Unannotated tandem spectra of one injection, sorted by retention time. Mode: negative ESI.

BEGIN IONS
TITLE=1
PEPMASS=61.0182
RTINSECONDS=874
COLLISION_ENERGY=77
61.0182 999
END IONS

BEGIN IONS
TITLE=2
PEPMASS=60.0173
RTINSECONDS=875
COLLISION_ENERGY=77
60.0174 999
END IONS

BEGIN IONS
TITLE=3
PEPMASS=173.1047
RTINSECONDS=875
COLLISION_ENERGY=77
154.9477 999
131.0831 391
76.9703 310
95.3691 53
126.2976 40
41.8054 40
END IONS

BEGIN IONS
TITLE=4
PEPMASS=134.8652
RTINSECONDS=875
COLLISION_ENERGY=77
134.8659 999
99.9259 245
66.9218 25
END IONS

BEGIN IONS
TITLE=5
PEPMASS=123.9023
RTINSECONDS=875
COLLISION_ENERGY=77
123.9024 999
41.0145 18
82.0419 14
94.0302 14
END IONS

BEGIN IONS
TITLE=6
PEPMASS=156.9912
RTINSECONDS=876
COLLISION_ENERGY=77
59.0140 999
59.8910 106
92.8786 105
115.0300 97
END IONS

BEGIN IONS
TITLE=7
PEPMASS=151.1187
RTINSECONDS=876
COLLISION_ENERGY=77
151.1187 999
93.0719 19
80.9501 17
126.9924 17
104.1095 16
END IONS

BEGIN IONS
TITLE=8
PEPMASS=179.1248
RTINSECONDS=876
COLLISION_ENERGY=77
136.0998 999
179.1248 65
42.0181 48
162.0978 27
78.9594 24
131.0749 23
104.1353 22
173.7947 22
END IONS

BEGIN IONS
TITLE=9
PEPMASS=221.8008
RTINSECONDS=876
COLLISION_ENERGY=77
123.9024 999
221.7997 92
55.9554 51
165.9987 49
END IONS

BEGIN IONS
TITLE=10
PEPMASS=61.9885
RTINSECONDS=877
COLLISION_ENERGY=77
61.9885 999
45.9936 75
END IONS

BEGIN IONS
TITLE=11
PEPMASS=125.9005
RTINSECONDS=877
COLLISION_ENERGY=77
125.9001 999
94.9526 23
86.2004 22
47.7016 21
43.0614 17
END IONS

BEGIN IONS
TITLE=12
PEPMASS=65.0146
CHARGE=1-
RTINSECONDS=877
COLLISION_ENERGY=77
65.0147 999
65.2293 42
END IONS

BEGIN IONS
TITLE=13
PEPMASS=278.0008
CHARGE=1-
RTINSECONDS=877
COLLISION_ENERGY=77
91.0370 999
58.0116 929
125.8661 919
94.8740 918
END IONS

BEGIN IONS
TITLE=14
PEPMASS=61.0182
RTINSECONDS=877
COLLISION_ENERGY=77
61.0182 999
END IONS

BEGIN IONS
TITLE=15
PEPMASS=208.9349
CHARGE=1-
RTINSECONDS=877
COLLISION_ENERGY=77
151.1186 999
81.5375 707
51.8758 654
134.1897 607
END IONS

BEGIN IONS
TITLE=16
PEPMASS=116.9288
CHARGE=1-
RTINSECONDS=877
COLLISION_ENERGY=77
116.9287 999
99.9259 304
73.0297 135
52.0597 15
114.0588 15
END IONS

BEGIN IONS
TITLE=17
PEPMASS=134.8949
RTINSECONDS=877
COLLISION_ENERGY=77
134.8948 999
99.9258 184
104.9704 38
74.9969 31
END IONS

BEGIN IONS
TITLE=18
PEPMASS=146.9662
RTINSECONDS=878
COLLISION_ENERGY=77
61.9885 999
129.0195 42
45.9935 39
85.0295 36
57.9760 31
87.0087 25
80.9623 22
END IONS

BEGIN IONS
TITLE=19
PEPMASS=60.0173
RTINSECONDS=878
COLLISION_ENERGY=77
60.0173 999
END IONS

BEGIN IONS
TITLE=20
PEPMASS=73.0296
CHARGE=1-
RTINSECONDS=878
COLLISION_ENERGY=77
73.0296 999
45.2392 55
END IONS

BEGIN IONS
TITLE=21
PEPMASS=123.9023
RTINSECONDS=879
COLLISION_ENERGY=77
123.9024 999
41.0147 16
94.0300 12
48.1260 11
END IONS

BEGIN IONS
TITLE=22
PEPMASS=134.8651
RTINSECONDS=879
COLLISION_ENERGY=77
134.8658 999
99.9257 66
81.9053 18
END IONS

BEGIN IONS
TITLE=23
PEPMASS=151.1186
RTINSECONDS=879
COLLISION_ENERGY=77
151.1187 999
102.0938 12
104.1098 8
46.0016 7
END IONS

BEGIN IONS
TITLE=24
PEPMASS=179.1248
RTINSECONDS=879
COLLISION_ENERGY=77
136.0996 999
179.1245 83
42.0179 45
162.0973 42
63.0815 31
52.9511 27
END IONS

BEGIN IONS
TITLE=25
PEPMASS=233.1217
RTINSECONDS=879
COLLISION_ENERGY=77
151.1189 999
214.9147 773
154.9481 176
136.9375 123
59.0141 60
76.9707 48
186.1611 48
END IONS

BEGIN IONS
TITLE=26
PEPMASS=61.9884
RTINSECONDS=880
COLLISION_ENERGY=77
61.9885 999
45.9935 68
END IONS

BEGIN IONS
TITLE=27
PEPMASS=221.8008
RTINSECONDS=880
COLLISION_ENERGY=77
123.9024 999
221.8011 106
102.1089 47
70.7406 46
140.5527 45
64.5402 41
END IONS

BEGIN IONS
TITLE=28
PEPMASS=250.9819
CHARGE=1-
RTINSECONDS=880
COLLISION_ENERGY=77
54.3735 999
206.1701 933
102.2369 913
61.3253 896
200.9841 836
235.6570 819
53.1882 818
60.7075 804
END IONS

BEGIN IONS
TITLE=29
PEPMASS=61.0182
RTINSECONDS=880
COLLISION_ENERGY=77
61.0182 999
60.9933 8
END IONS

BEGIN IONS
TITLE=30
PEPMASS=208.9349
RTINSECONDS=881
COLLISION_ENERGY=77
151.1187 999
199.4843 320
109.7675 318
82.7508 312
158.2324 298
121.3910 278
END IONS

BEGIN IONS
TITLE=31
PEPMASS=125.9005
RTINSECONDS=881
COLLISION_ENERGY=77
125.9001 999
75.5675 29
61.4286 25
52.7316 23
END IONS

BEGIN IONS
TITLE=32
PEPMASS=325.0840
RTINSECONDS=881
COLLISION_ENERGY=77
151.1187 999
154.9480 206
310.0495 98
76.9700 97
END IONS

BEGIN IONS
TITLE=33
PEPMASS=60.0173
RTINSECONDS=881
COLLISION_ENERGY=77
60.0173 999
END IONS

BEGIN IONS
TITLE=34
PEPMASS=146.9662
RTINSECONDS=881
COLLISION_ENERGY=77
61.9885 999
45.9936 41
57.0348 28
END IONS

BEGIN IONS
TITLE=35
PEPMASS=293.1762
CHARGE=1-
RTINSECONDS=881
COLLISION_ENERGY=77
221.1552 999
220.1471 604
236.1061 486
274.8788 165
END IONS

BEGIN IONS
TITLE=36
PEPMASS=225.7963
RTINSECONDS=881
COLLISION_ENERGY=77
125.8998 999
127.8979 320
123.9023 200
225.7969 159
52.9058 89
END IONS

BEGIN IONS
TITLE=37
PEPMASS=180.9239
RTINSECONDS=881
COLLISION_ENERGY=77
83.0253 999
180.9240 200
44.1189 148
52.8536 139
56.0946 138
141.7775 126
77.6053 123
END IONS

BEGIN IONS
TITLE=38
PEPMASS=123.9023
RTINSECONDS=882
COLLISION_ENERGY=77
123.9024 999
41.0145 17
60.4095 16
46.1334 16
43.0384 16
END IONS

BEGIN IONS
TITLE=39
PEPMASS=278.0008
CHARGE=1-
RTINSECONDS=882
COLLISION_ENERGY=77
61.9887 999
214.2223 820
94.8595 735
233.9631 700
END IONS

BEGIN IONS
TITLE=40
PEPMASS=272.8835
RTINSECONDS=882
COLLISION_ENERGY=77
116.9287 999
99.9258 388
272.8808 108
165.9451 55
END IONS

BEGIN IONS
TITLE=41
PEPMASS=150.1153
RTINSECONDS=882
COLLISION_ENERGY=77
150.1152 999
105.9552 127
63.0650 85
52.9289 79
END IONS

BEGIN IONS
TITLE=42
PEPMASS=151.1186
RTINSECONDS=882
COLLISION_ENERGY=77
151.1187 999
102.0944 12
46.0016 9
104.1098 6
END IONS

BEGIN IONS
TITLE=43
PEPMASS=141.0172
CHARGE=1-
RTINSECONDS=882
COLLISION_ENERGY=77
59.0140 999
END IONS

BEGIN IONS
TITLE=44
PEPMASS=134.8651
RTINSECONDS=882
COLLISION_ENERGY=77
134.8657 999
99.9265 58
76.6682 27
104.5849 26
95.5812 25
108.8290 24
END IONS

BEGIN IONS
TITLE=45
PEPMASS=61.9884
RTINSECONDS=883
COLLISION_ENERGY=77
61.9885 999
45.9935 71
END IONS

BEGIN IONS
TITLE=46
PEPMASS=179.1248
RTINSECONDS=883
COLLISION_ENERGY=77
136.0997 999
66.0819 55
175.9352 52
96.9702 50
END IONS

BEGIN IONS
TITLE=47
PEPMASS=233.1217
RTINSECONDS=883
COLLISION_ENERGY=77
151.1188 999
214.9147 806
154.9477 212
76.9703 80
59.0139 71
129.8941 53
179.1870 49
184.0903 47
END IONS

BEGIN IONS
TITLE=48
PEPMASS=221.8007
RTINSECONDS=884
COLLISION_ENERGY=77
123.9023 999
221.8012 125
94.7545 52
54.1107 46
49.6726 45
70.7106 43
59.8288 41
END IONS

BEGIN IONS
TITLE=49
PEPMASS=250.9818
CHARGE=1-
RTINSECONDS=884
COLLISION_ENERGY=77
95.1457 999
166.5311 921
57.4621 893
165.0480 887
198.9515 826
57.2438 760
END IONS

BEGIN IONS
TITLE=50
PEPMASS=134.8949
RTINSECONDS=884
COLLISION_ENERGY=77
134.8948 999
99.9260 211
116.4138 35
41.6747 34
64.5782 34
45.7400 33
87.2027 33
END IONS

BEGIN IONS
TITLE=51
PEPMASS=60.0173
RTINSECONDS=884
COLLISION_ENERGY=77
60.0173 999
END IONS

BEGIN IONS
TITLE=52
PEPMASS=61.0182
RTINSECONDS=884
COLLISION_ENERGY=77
61.0182 999
52.0481 6
END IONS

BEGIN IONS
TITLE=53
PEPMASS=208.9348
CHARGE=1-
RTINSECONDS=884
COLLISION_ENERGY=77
151.1187 999
END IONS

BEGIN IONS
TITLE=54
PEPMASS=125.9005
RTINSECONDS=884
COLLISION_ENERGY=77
125.9000 999
45.0686 20
END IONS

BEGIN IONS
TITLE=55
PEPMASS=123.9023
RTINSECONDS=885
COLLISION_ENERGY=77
123.9023 999
94.0302 13
80.0514 12
74.9906 12
END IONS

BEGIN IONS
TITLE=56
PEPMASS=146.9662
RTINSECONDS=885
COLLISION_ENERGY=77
61.9885 999
45.9936 41
END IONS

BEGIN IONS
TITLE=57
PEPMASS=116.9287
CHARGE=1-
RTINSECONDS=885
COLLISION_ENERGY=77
116.9287 999
99.9259 359
73.0298 135
END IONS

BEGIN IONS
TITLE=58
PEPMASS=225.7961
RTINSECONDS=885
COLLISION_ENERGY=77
125.9001 999
123.9026 268
127.8979 224
225.7972 173
202.7799 109
153.8915 102
END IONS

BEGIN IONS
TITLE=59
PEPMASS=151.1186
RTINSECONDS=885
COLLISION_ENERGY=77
151.1188 999
102.0944 12
104.1099 11
46.0016 6
136.0171 5
134.0922 5
END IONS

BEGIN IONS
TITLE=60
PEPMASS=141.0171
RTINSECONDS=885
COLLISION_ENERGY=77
59.0140 999
END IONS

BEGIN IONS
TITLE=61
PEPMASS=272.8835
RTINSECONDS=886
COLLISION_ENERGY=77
116.9288 999
99.9260 397
272.8863 70
74.0197 52
END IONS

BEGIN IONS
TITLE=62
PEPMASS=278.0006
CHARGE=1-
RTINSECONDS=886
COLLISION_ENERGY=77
61.9885 999
128.1703 792
167.9022 721
131.9858 720
END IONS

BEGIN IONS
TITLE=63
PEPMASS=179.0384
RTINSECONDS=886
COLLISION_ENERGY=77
136.0996 999
42.0181 80
93.0147 76
65.0286 74
END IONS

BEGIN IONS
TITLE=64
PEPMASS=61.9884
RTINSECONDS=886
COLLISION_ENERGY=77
61.9885 999
45.9935 67
END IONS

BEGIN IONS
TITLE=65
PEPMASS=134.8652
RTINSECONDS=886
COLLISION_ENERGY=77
134.8658 999
99.9261 83
128.5981 24
124.3090 22
END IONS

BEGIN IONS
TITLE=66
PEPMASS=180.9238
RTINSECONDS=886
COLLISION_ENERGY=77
83.0253 999
180.9243 263
112.9226 195
64.9055 130
55.9936 112
END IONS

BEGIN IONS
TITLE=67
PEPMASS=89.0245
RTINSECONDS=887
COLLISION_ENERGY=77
89.0246 999
43.0191 448
END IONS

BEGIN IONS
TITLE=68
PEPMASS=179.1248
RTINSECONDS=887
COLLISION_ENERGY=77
136.0996 999
92.9268 68
END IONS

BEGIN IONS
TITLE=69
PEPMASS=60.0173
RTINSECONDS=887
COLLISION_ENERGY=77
60.0173 999
END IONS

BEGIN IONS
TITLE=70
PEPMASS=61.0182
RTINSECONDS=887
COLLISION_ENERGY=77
61.0182 999
55.9726 5
END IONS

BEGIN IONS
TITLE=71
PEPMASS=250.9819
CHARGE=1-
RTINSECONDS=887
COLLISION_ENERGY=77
52.3547 999
119.9277 975
53.9435 962
145.5283 962
103.5230 953
198.0395 905
50.8535 897
END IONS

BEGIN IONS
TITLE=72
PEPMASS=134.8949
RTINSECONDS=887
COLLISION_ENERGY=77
134.8949 999
99.9257 122
51.9783 31
END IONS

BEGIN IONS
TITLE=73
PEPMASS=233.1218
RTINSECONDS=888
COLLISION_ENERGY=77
214.9143 999
151.1187 630
154.9483 165
59.0140 125
76.9702 113
58.9245 74
69.9040 63
91.0046 63
END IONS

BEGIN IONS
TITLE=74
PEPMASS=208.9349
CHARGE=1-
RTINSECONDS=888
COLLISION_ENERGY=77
151.1191 999
161.2104 526
98.5421 503
61.8685 493
END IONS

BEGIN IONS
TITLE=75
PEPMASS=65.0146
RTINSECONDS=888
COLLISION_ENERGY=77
65.0146 999
55.4714 37
END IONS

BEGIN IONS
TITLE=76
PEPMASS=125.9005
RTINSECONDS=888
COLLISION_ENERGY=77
125.9001 999
57.9155 22
46.0252 21
86.0225 19
END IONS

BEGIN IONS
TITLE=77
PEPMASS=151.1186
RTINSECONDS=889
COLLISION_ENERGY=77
151.1187 999
136.0175 13
43.9314 10
100.0899 9
149.0487 8
END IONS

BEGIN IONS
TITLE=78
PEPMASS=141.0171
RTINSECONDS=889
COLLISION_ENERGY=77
59.0139 999
END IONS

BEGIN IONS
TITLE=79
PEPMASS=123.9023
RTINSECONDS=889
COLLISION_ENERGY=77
123.9023 999
94.0298 15
98.9363 13
92.0843 11
95.8677 11
END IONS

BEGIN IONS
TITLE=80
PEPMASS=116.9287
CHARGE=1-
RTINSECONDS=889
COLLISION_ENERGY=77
116.9287 999
99.9260 330
73.0296 86
95.9027 15
END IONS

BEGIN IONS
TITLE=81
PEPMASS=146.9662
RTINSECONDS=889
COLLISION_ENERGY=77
61.9885 999
129.0195 57
85.0296 47
END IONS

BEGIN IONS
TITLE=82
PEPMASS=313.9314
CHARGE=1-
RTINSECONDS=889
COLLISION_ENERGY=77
61.9886 999
193.1510 156
282.8679 154
301.0026 139
END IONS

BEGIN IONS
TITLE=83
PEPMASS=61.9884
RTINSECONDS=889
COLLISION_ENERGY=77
61.9885 999
45.9935 64
END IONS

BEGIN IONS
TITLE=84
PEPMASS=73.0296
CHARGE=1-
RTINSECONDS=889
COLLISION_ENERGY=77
73.0296 999
44.9472 55
END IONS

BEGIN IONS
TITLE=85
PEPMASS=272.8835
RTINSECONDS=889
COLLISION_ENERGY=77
116.9287 999
99.9260 300
272.8838 82
114.0762 50
252.9689 49
91.9006 47
225.0225 45
236.8632 39
END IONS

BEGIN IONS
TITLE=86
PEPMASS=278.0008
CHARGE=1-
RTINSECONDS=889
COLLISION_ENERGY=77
61.9886 999
51.5910 822
97.0312 762
180.7986 708
184.6152 701
117.6400 638
END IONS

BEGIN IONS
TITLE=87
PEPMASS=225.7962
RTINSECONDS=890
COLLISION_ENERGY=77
125.9001 999
123.9025 256
127.8978 255
225.7954 117
72.8790 76
130.9434 70
151.8594 70
134.0631 68
163.0410 66
END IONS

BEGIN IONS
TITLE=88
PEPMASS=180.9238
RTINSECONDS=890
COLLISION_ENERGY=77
83.0254 999
112.9226 236
180.9245 229
77.9971 123
75.9487 122
END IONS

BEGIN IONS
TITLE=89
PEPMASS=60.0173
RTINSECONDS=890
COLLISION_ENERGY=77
60.0173 999
END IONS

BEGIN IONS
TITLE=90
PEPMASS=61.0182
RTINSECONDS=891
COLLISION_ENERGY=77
61.0182 999
END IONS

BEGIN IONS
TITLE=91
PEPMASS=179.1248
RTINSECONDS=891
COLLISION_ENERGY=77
136.0996 999
148.1500 108
50.0602 104
44.9737 103
END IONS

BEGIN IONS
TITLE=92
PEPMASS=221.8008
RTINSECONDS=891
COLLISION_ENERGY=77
123.9024 999
221.8008 111
200.3243 49
59.4477 42
53.3095 41
49.5133 40
END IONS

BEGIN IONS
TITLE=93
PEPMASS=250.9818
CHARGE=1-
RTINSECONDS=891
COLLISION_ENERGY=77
72.8705 999
184.6301 938
217.5945 926
54.7285 871
55.5651 822
END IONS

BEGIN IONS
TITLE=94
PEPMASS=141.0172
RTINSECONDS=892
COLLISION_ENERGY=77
59.0139 999
END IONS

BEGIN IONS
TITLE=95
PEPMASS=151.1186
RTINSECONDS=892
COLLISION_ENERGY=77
151.1187 999
46.0016 24
94.9286 20
136.0163 19
END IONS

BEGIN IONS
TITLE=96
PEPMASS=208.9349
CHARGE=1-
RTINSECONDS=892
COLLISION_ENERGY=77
151.1196 999
153.3891 737
73.0484 614
END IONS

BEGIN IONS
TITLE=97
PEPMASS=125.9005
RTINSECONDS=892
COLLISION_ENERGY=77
125.9000 999
45.9664 22
51.9329 21
46.6929 20
END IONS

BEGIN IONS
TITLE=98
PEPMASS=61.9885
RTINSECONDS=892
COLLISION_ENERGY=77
61.9885 999
45.9935 66
END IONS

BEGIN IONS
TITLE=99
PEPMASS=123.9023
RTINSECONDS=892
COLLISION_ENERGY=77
123.9023 999
94.0302 38
57.9658 16
END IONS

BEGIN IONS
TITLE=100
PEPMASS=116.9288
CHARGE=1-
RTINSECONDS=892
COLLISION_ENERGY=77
116.9287 999
99.9260 360
73.0295 80
END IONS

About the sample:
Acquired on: Thermo Orbitrap Exploris 240
Run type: pooled QC
This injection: material: Bacterial cells
Project: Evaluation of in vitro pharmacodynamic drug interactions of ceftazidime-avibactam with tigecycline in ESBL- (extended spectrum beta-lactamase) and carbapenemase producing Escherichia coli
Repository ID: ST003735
